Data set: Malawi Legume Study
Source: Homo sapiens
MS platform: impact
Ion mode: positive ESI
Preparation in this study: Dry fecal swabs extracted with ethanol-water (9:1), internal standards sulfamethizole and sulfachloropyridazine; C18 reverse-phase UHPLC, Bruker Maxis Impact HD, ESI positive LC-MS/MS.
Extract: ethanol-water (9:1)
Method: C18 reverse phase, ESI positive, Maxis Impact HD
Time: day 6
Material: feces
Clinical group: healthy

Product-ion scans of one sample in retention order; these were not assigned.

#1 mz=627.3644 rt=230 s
89.057|89;124.077|20;133.082|100;144.073|19;155.095|12
166.086|18;177.107|55;188.099|15;199.120|13;221.132|25
232.123|12;621.692|11;622.024|12;627.365|16

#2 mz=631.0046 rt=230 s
89.057|71;133.082|100;144.073|26;166.086|19;177.107|62
188.098|28;210.109|19;221.133|35;232.124|21;623.341|17
628.664|15;629.013|45;629.348|37;631.005|94

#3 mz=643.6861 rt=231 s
89.056|66;133.080|65;166.085|26;177.106|52;188.096|24
210.109|23;221.129|19;232.121|22;636.359|23;636.697|24
638.014|26;638.349|32;642.037|41;643.686|100

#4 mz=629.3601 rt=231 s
89.056|72;102.064|13;124.077|13;133.081|100;144.071|13
155.094|17;166.084|18;177.106|58;188.096|14;199.120|12
210.108|16;221.130|30;243.141|13;265.157|13

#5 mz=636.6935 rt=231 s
87.041|14;89.056|78;133.081|100;144.072|20;155.093|14
166.084|23;177.106|62;188.096|18;199.118|16;210.109|23
221.131|26;232.121|20;243.142|13;254.133|13

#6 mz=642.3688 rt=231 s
89.056|80;133.080|100;144.071|27;166.084|20;177.106|65
188.097|21;221.132|27;232.120|15;254.135|15;636.361|19
636.701|15;637.026|15;638.015|22;642.371|27

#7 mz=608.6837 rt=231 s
87.041|12;89.056|90;102.063|24;124.076|24;131.065|14
133.081|100;146.089|17;155.093|35;177.105|96;180.096|12
199.118|35;221.131|48;243.145|17;265.152|14

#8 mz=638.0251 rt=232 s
87.040|12;89.056|85;102.064|17;124.075|15;133.080|100
146.089|19;155.093|32;166.083|11;168.101|11;177.104|86
199.117|29;221.129|45;243.140|18;265.155|16

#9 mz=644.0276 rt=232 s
89.055|77;102.063|14;124.076|16;133.080|100;144.071|17
155.092|15;166.083|20;177.104|64;188.095|14;199.117|21
221.129|31;243.139|14;254.132|14;644.023|26

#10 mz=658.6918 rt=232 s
89.055|65;133.080|79;144.071|30;166.083|40;177.106|51
188.096|27;210.109|23;651.033|21;651.365|29;652.682|20
653.019|25;656.707|36;657.043|37;658.691|100

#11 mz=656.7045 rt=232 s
87.040|16;89.056|78;133.080|100;144.071|35;166.084|29
177.105|54;188.096|13;221.129|21;232.119|16;254.129|13
651.032|19;651.367|18;653.015|19;656.706|38

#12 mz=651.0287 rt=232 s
87.040|16;89.056|87;133.080|100;144.070|15;166.082|13
177.105|66;188.093|18;199.117|16;210.108|17;221.129|38
232.120|14;243.143|14;254.132|18;337.090|49
